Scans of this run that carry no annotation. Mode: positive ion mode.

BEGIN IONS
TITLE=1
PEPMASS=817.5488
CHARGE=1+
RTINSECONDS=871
219.1516 100
744.3595 82
688.3229 24
632.1655 10
742.9396 8
203.1495 6
576.3631 4
179.1863 4
END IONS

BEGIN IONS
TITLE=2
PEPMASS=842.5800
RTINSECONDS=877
824.5393 100
479.2493 66
757.3665 66
784.6957 65
815.2161 60
480.2586 49
783.6287 48
782.8807 47
786.5255 44
533.4075 31
624.3801 30
758.1810 28
761.4240 27
825.5280 26
781.9529 25
740.6426 24
810.4626 22
816.8077 22
430.2581 22
498.2532 22
785.5770 22
692.8384 21
699.3351 21
811.3313 20
807.4294 19
726.6368 19
833.2181 18
770.1662 18
END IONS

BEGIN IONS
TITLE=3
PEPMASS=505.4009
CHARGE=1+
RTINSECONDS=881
496.8226 100
488.3043 86
487.2775 59
445.2081 39
497.5313 36
447.2929 23
461.2961 16
469.1969 16
407.2460 16
421.0824 13
470.2228 13
417.2753 11
471.2515 9
442.2658 8
375.2197 7
419.8162 7
459.2693 6
431.0367 6
393.2947 6
385.2379 6
408.3157 6
309.0334 6
422.9814 6
499.4337 5
277.1142 5
355.2740 5
333.1880 5
446.1367 5
END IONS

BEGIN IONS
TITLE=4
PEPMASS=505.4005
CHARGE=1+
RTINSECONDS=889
496.8501 100
487.3976 83
488.2935 78
445.0901 35
497.5004 20
460.9260 15
421.0898 14
385.2148 14
446.1977 13
447.1710 13
470.0981 13
417.3198 12
448.2281 12
420.1590 11
469.2094 10
449.3718 9
431.3727 8
364.3402 7
123.1178 7
343.2289 7
473.5768 7
174.9721 7
428.2690 7
463.0353 7
391.2602 6
283.1205 6
499.7786 6
227.2285 6
END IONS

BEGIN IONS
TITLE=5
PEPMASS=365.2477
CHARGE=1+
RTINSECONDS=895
347.2490 100
305.0487 34
307.1716 28
348.3125 19
239.1322 18
277.1469 14
323.2370 12
319.2986 11
309.2208 9
123.0830 9
321.3128 8
259.3181 8
235.2597 7
329.4048 7
133.0901 7
265.2839 6
291.2036 6
221.1548 5
335.1935 5
306.3391 5
281.2089 5
137.1736 5
193.1354 5
251.1485 5
346.3652 5
279.2886 5
247.2684 5
261.0590 5
END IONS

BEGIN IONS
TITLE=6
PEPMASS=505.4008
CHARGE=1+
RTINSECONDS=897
496.8364 100
488.3930 80
487.4156 71
497.4826 67
446.1680 33
447.1948 30
445.1950 26
421.0491 26
420.3930 23
470.3990 22
463.0767 20
471.1820 14
278.7485 13
391.2331 12
337.1934 10
333.1499 10
343.1414 10
357.2681 10
422.6887 10
499.4414 10
448.0980 9
204.1170 9
329.1532 9
139.0777 8
417.3706 8
371.2199 8
192.2422 8
384.1826 8
END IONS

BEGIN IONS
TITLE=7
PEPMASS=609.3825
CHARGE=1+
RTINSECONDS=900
475.2829 100
419.3480 86
549.3366 78
591.6677 78
551.2521 49
592.4993 45
553.4196 38
565.1285 34
479.2428 31
590.9250 29
524.1609 26
550.5112 24
363.3025 23
548.3970 19
477.2641 18
510.8003 18
520.5695 16
470.4970 14
443.3116 13
600.8671 12
532.3684 12
325.1860 12
493.3623 11
519.3154 11
409.3755 11
418.6568 11
367.3508 11
495.1924 10
END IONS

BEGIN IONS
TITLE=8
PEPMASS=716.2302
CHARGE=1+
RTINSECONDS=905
355.0709 100
237.0802 66
341.0189 49
359.0299 29
281.0523 26
285.0106 23
299.0628 16
429.0899 15
267.0000 14
149.0456 12
223.0648 12
225.0437 8
371.1026 5
221.0854 5
END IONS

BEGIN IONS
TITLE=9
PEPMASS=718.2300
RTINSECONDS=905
357.0688 100
237.0801 82
355.0706 77
356.0712 56
341.0181 33
431.0865 29
343.0160 23
342.0183 23
361.0266 21
281.0531 20
359.0301 19
239.0762 17
238.0801 15
149.0451 15
285.0109 15
283.0477 14
373.1010 13
430.0843 13
267.0005 11
429.0882 11
223.0638 11
360.0315 11
225.0438 9
371.1041 9
184.0731 8
282.0533 8
287.0075 7
301.0603 7
END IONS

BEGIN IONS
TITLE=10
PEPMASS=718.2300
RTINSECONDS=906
669.0645 100
683.1534 42
431.0633 30
447.1245 24
429.0848 14
445.0967 11
430.0573 10
653.1031 10
371.0664 9
373.0997 8
446.1412 8
357.1036 7
355.0572 7
372.1067 5
667.5637 4
END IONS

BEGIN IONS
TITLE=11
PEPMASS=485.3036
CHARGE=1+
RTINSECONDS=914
123.0420 100
195.0996 96
353.1921 83
181.0835 81
329.1752 79
164.9211 79
425.1817 78
340.3222 74
325.1594 63
256.2630 56
223.0935 51
295.1530 50
133.0849 43
251.1678 41
237.1503 39
149.1316 32
184.9345 32
199.7878 29
END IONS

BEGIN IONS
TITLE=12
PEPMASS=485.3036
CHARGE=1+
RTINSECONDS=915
425.0869 100
467.3283 79
468.3337 40
427.2237 34
466.2604 28
353.2600 23
411.1902 21
355.2444 19
253.2387 19
397.2626 18
476.2569 18
359.2842 16
209.1252 15
241.2150 14
281.1497 14
313.1819 13
440.9525 13
181.0444 13
401.0953 13
339.1164 13
426.2484 11
340.3142 11
335.1701 11
381.1848 11
337.2255 11
383.2274 10
283.1848 10
387.1361 10
END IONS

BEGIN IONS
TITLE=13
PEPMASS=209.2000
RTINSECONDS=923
191.0846 100
149.1295 51
182.2015 35
167.0782 35
152.1545 26
139.1160 21
153.1368 12
124.0972 7
113.0794 7
135.0793 6
121.1144 4
END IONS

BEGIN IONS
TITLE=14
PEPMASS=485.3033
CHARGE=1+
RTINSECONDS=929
164.9207 100
181.0837 91
123.0421 87
329.1711 83
195.1001 73
330.1783 71
397.2244 70
344.1927 70
353.1930 68
223.0935 67
237.1114 60
256.2639 56
116.0848 55
209.0811 52
253.1432 51
133.0855 47
425.1805 46
267.1230 45
425.2536 42
179.0769 42
430.9276 41
341.7327 41
145.0894 40
180.8859 37
103.9247 32
END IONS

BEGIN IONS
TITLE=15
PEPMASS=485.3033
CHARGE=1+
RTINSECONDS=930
467.1372 100
425.1688 65
468.2377 41
427.1205 38
476.5244 29
297.1239 27
253.0565 22
397.3426 21
325.2078 21
353.1729 20
359.1948 20
355.1751 19
411.0868 16
449.0504 16
237.1570 14
402.9470 14
383.3813 13
255.2443 12
335.1438 12
365.1094 11
386.9094 11
429.2613 11
367.1566 11
409.1223 10
439.2258 10
289.1429 10
426.1635 9
195.0738 9
END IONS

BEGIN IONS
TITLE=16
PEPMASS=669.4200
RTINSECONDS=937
555.3034 100
499.2399 88
611.3649 37
556.3090 21
500.2445 20
283.2613 17
612.3708 13
469.3311 8
637.4420 8
385.1797 8
311.3037 8
123.0414 7
368.6919 7
346.3109 7
320.9727 7
281.0066 7
632.8936 6
427.2287 6
396.3161 6
320.8912 6
143.0231 6
END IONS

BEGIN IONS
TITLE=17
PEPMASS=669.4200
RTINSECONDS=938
669.4244 100
611.3251 47
651.3423 17
613.2631 14
609.3298 11
584.1897 5
581.3606 5
606.3348 5
625.1785 4
652.3987 4
353.1811 4
612.1107 4
469.4687 4
595.1967 3
557.2701 3
423.2890 3
660.5893 3
409.3719 3
335.2923 3
311.2463 3
587.1553 3
483.1205 3
253.1429 3
467.2152 3
337.0833 3
523.3574 3
307.1392 2
582.4234 2
END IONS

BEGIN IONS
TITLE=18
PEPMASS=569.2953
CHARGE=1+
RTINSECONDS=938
457.1705 100
401.1077 23
513.2333 12
END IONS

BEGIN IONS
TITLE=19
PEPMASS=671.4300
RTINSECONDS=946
612.3287 100
613.3956 54
653.1854 49
586.7415 35
654.4285 32
611.4853 30
627.3715 19
615.2607 15
610.7661 15
635.3549 14
541.3795 13
427.3042 13
521.2371 13
367.2271 13
283.1877 12
255.1720 12
663.0387 10
599.5374 10
583.3845 10
556.1943 10
353.1942 10
369.0986 10
411.3606 10
497.3878 9
323.2908 9
439.2170 9
539.1808 9
567.3696 8
END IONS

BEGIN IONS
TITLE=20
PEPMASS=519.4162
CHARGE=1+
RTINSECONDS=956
501.3705 100
461.2204 78
459.1356 57
504.2801 38
445.2925 23
475.1689 21
463.2826 20
510.6855 20
413.1540 20
457.1396 17
483.3035 17
284.2476 17
437.2906 17
327.2166 16
502.3386 16
387.3273 15
484.3181 15
385.1647 15
435.2092 15
419.1716 14
434.1024 14
311.2341 13
405.3286 11
425.2958 10
403.2704 10
369.1880 10
431.2802 9
438.1815 9
END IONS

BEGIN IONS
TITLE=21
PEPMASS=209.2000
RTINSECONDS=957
191.1084 100
182.2303 56
149.1151 55
167.1077 46
152.1395 27
192.2477 17
153.1980 14
163.1867 8
END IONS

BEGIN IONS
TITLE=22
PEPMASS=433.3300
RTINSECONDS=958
289.0791 100
275.1061 89
141.0809 70
127.0712 55
85.1033 41
415.4175 23
148.9986 23
293.1708 17
307.1730 17
416.2828 16
99.1307 14
373.0734 9
320.9758 7
377.2962 4
END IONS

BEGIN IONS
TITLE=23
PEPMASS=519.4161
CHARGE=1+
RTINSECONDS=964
501.3817 100
461.2256 41
502.3560 41
459.2049 38
457.3225 19
435.1236 16
475.0421 13
443.3777 13
413.1771 12
425.2183 11
434.1821 11
460.1123 11
445.2796 10
483.1659 10
361.2447 10
327.1904 9
431.3149 9
436.9618 9
284.2540 8
289.1245 7
419.2915 7
511.0063 7
463.3116 7
456.1894 7
199.2081 7
433.0919 6
255.1715 6
476.2590 6
END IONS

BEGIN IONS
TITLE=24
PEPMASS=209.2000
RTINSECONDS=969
191.1402 100
149.0304 50
182.1809 38
167.0401 33
152.1969 21
192.2438 12
153.1851 11
166.0837 5
135.1148 4
END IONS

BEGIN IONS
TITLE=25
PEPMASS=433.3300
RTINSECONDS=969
149.0236 100
98.9842 40
210.9505 16
345.0142 10
363.0280 9
208.9530 7
132.9895 5
412.3454 5
END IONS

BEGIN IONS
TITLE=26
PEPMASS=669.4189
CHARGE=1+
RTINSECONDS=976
611.3511 100
539.3275 8
609.2846 5
625.1853 5
613.6119 4
567.1239 4
481.1457 4
661.0411 4
650.9284 4
END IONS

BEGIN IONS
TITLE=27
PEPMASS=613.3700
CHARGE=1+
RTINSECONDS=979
501.2476 100
500.2443 46
557.3098 29
445.1841 11
444.1818 7
499.2420 6
556.3071 6
END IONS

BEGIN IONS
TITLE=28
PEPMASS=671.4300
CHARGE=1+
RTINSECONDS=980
559.3254 100
612.3554 76
615.3133 39
487.3144 32
431.2814 28
613.3477 23
541.2987 21
611.1935 19
653.3148 19
503.2827 13
375.2976 10
586.0657 9
654.7371 7
513.2132 7
599.1765 6
627.3810 6
485.1630 5
635.1727 5
583.1635 5
652.4900 5
457.0876 5
419.2264 4
427.1479 4
662.6203 4
639.3782 4
END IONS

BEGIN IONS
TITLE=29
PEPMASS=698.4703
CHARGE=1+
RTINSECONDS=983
611.3272 100
681.5332 15
680.6286 8
613.2092 5
640.4370 4
END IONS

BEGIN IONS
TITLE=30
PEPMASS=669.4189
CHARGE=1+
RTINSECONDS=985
611.3376 100
651.4479 16
609.2905 11
551.2401 10
649.5261 7
612.6869 6
511.2351 6
355.2767 6
566.8215 6
441.2599 5
608.4724 5
613.3897 5
539.3662 5
451.3894 4
END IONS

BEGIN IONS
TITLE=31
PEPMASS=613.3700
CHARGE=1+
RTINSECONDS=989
501.2475 100
500.2440 48
557.3096 27
445.1843 10
444.1817 7
556.3075 6
499.2409 5
END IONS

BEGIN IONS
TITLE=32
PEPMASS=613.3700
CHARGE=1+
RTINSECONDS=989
557.3290 100
556.3499 22
501.2771 6
END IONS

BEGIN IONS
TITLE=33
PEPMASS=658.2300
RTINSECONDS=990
237.0800 100
239.0765 39
238.0806 28
163.0608 7
311.0986 5
313.0964 4
END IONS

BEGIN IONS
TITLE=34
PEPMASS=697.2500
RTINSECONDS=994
679.3915 100
680.5063 98
637.4755 71
609.4160 55
639.4443 46
612.0287 38
678.7007 38
565.2776 28
653.5909 25
295.1975 25
443.2756 23
567.2036 23
652.6152 22
599.5091 21
395.8030 19
638.5623 18
425.2178 18
621.4496 18
393.3099 18
623.5120 17
551.3061 17
441.0851 17
409.1198 16
442.3826 16
385.1529 16
292.9454 15
539.3680 15
449.4198 15
END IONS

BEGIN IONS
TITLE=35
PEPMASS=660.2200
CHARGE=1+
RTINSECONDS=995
239.0765 100
237.0800 89
238.0805 52
240.0776 21
241.0731 12
313.0956 8
163.0607 8
END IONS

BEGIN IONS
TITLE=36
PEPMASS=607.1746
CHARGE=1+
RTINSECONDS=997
163.0609 100
237.0799 54
281.0518 28
311.0984 22
299.0622 20
181.0714 18
149.0452 17
225.0436 17
221.0849 10
495.2669 8
341.0185 6
207.0327 6
255.2329 5
385.1169 4
297.0468 4
END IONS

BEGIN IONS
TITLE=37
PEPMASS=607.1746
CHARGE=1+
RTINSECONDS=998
237.0639 100
311.0846 89
385.1021 87
163.0417 73
551.4524 42
589.4205 18
547.2944 11
132.9931 7
549.2557 6
255.2750 6
588.7029 6
495.4121 6
181.0351 5
149.1805 5
598.1714 5
563.1240 5
207.0276 4
END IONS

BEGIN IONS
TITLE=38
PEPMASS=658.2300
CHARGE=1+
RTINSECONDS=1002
237.0800 100
239.0766 39
238.0804 28
163.0611 6
END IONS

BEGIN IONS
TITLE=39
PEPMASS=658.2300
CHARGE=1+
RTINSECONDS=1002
609.2092 100
608.5948 12
641.5459 9
237.0775 9
640.6143 4
END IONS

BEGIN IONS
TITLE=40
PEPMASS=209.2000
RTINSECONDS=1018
191.0449 100
149.0406 49
167.1342 42
139.1085 35
166.1958 10
192.1641 9
163.1988 8
151.0839 8
135.1729 7
181.2151 6
END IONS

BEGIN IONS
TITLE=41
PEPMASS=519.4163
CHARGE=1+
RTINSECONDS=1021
501.3588 100
461.1096 39
459.1867 34
502.2526 25
332.1400 17
387.1137 15
474.9276 14
385.1639 13
431.1855 12
313.1980 12
483.3146 11
443.3666 10
457.2299 10
281.0492 9
460.1693 9
291.1220 9
311.1735 9
401.1931 9
434.9653 9
327.2848 8
369.1809 8
503.2100 8
478.4484 7
371.2086 7
195.1633 7
269.0831 7
263.1478 7
445.3116 6
END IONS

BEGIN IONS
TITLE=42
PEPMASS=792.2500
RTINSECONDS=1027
743.2511 100
505.0500 35
742.5199 34
757.1772 29
504.2132 16
503.1074 13
431.0615 13
447.0796 13
430.0707 10
445.0421 9
741.2287 8
760.7203 8
521.1702 7
281.0367 7
355.0494 5
371.0659 5
372.0604 5
775.4883 5
373.1463 5
756.4420 5
429.1564 5
184.0359 5
343.0569 4
341.0562 4
732.5266 4
783.4564 4
END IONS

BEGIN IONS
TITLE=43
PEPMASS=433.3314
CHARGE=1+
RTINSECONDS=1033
275.0691 100
289.0621 92
141.1056 71
127.1016 69
85.1024 41
293.2288 26
415.2915 23
307.3210 21
416.3177 20
148.9650 18
320.9193 7
322.9142 6
373.0080 6
389.2271 5
377.1178 5
END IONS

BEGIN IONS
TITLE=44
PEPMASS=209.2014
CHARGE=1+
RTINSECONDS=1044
191.0614 100
149.0453 69
167.0881 34
139.0615 30
153.1948 18
192.2094 17
151.1533 11
166.1974 8
177.1525 4
END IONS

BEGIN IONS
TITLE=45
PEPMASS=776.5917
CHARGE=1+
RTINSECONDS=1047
776.5878 100
558.3343 35
448.3075 26
759.7766 16
758.4252 11
492.4722 10
340.2656 10
718.6538 8
759.0660 7
716.2428 7
740.6475 6
591.4429 5
717.8985 4
717.0696 4
741.5975 4
732.9085 4
646.2953 3
671.4985 3
695.3925 3
757.2865 3
724.6624 3
691.6201 3
502.3614 2
714.1968 2
692.3265 2
588.4502 2
673.1819 2
661.3458 2
END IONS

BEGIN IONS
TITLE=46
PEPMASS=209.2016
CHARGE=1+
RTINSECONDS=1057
191.1187 100
149.0600 67
167.1208 33
139.0850 21
153.0830 13
151.1306 6
206.2163 5
166.1694 4
168.0649 4
END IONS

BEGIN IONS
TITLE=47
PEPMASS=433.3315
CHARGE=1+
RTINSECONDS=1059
275.0874 100
289.1049 93
141.1007 83
127.0968 70
433.3270 55
85.0727 46
293.1317 30
415.2145 24
307.2033 20
416.2515 20
149.0882 19
373.1517 11
223.0866 9
320.8475 9
401.3172 8
375.1492 6
397.3080 6
323.0062 5
END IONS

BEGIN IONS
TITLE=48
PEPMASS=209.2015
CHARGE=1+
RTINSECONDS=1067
191.1140 100
182.2043 48
149.0616 48
167.0537 32
192.1959 15
153.1768 14
121.1611 8
181.0592 7
163.2082 7
151.1672 6
END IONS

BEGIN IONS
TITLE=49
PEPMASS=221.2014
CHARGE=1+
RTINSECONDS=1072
203.2050 100
204.1679 42
163.1611 28
161.1632 27
175.1678 24
165.1345 18
113.0986 11
179.1478 10
147.1743 7
162.0191 7
136.1230 7
121.1218 6
173.0400 5
END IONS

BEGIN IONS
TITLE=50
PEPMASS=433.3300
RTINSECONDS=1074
289.0247 100
275.0551 96
141.1077 75
127.0684 67
85.0880 41
416.2224 25
293.1763 24
415.2250 24
148.9411 19
307.1635 18
320.8870 11
322.9847 8
372.9871 8
375.1362 6
397.1483 4
END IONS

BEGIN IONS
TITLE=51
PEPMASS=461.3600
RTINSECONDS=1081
289.1095 100
303.1197 92
141.1304 76
155.0991 57
99.0976 40
85.1024 37
307.1851 35
321.2084 26
405.4048 26
149.0076 11
443.3869 10
113.0842 7
END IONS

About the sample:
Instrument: LTQ Velos ETD
Method: lipidomics LC-MS/MS positive mode
Run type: pooled QC
Study: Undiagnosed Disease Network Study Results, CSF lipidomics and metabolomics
